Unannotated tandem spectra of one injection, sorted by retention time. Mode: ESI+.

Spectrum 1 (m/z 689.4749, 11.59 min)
95.0869,1
109.1043,1
123.1181,1
135.1254,1
147.1167,1
245.2310,1
263.2479,1
265.2664,1
281.1834,1
291.2051,1
293.2209,1
307.2361,1
307.2728,6
308.2768,2
309.2140,2
309.2890,11
310.2926,2
311.2990,1
319.2361,1
321.2504,1
355.2922,1
369.3101,1
383.3267,1
409.3450,1
433.3011,1
601.4955,2
687.5375,12
689.4753,100

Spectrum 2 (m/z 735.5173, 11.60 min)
95.0905,1
109.1057,1
123.1202,1
164.0137,1
239.2518,1
263.2457,1
307.2731,8
308.2745,2
309.2897,18
310.2930,3
311.2978,1
327.2097,1
337.2889,1
349.1933,1
393.2242,1
437.2519,1
438.2529,1
481.2734,1
595.4866,1
597.5055,1
599.5245,6
675.5453,1
693.4628,1
732.5840,1
733.0394,1
733.5038,19
734.0045,15
735.5184,100

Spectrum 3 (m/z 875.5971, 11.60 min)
89.0628,1
133.0916,1
135.1218,1
177.1181,1
265.2610,2
266.2648,1
305.1685,1
309.2886,25
310.2923,6
311.2954,1
349.1949,1
393.2210,1
437.2498,1
437.3386,1
481.2735,1
481.3658,1
525.3069,1
525.3926,1
569.4210,1
657.4811,1
840.5776,1
873.1211,1
873.6217,1
875.5966,100

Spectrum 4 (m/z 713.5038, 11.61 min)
95.0909,1
109.1048,1
121.1049,1
123.1184,1
135.1204,1
137.1371,1
147.1201,1
149.1366,1
163.1554,1
263.2448,1
265.2609,1
307.2733,8
308.2758,1
309.2150,1
309.2882,13
310.2923,3
349.1949,1
383.3307,1
393.2224,1
409.3480,1
437.2413,1
573.5057,4
574.5063,2
711.0327,1
711.4885,17
711.9033,1
711.9898,13
713.5034,100

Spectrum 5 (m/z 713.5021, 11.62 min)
95.0870,1
109.1051,1
121.1052,1
123.1212,1
135.1220,1
263.2433,1
265.2591,1
307.2722,7
308.2777,2
309.2118,1
309.2880,16
310.2930,4
311.2934,1
383.3277,1
393.2179,1
573.5051,4
574.5064,1
711.4862,15
711.9880,12
713.5011,100

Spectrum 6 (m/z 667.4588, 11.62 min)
95.0888,1
99.0807,1
121.1042,1
137.1395,1
239.2497,1
271.2338,2
307.2738,3
309.2867,6
310.2904,1
337.2891,1
355.2953,6
356.3037,1
381.3113,2
383.3270,8
384.3296,1
397.3114,2
398.3095,1
409.3427,1
411.3590,1
425.3396,1
521.4730,1
547.4854,1
549.4940,1
565.4993,5
566.4940,1
664.5357,3
665.5560,2
667.4588,100

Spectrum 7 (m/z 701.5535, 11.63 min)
184.0789,1
293.2176,8
294.2224,1
307.2740,1
309.2864,3
310.2867,1
317.2196,2
319.2348,2
321.2497,3
381.3110,4
383.3259,2
397.3035,1
409.3450,4
410.3500,1
411.3578,1
417.2726,1
419.2888,5
420.2939,2
431.3293,1
445.3094,1
447.3207,2
529.3951,1
585.4681,1
591.5175,1
613.5007,6
614.5029,2
699.5361,15
701.5535,100

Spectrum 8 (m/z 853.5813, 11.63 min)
121.1021,1
133.0904,1
135.1211,1
265.2610,2
287.1548,1
305.1711,1
309.2328,1
309.2879,24
310.2908,6
311.2910,1
437.2458,1
481.2722,1
525.2993,1
613.4381,1
701.5067,1
850.0786,1
851.0947,1
851.5701,1
852.0580,1
853.5817,100

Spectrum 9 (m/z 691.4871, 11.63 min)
95.0886,1
109.1040,1
123.1206,1
253.1499,1
263.2451,1
265.2610,1
307.2720,5
308.2726,1
309.2229,1
309.2883,11
310.2924,2
321.2505,1
335.2635,1
355.2966,1
393.2243,1
409.3398,1
601.4969,1
688.5405,3
689.4746,15
689.5542,15
689.9069,1
689.9747,11
691.4883,100

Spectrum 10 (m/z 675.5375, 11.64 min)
239.2436,1
293.2176,14
294.2224,2
295.2323,2
321.2508,4
323.2659,1
355.2961,3
381.3111,3
382.3163,1
383.3276,7
384.3294,2
397.3082,1
405.3106,1
419.2904,8
420.2934,2
421.3075,3
447.3228,1
449.3369,1
549.5050,2
561.4686,1
565.4990,1
567.5142,1
587.4829,8
588.4854,3
589.4981,3
590.4988,1
673.5240,1
675.5372,100

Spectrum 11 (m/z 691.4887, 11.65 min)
95.0888,1
109.1064,1
265.2583,1
307.2735,6
308.2762,1
309.2896,10
310.2919,2
688.5429,2
689.4737,10
689.5518,8
689.9739,7
691.4890,100

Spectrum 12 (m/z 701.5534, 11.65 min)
184.0807,1
265.2604,1
271.2349,1
293.2183,11
294.2215,2
295.2354,1
319.2334,2
321.2495,2
381.3138,2
383.3284,1
397.3062,1
409.3448,4
410.3474,1
411.3607,1
419.2905,6
420.2935,2
421.3017,1
431.3285,1
473.3342,1
585.4711,1
591.5153,1
592.5220,1
613.4980,5
614.5007,2
615.5090,1
699.5360,6
699.9763,1
701.5534,100

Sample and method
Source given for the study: food metagenome
Mass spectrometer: maXis
Study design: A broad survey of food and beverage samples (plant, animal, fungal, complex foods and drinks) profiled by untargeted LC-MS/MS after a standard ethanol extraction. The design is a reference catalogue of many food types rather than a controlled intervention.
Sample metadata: extract: ethanol-water (19:1); method: C18 reverse phase UHPLC, ESI positive, Bruker maXis impact HD; setting: solid material, frozen; material: Custard; food category: food_source_complex
Title: GFOP - Food - Beverage - Data set 1
Keywords: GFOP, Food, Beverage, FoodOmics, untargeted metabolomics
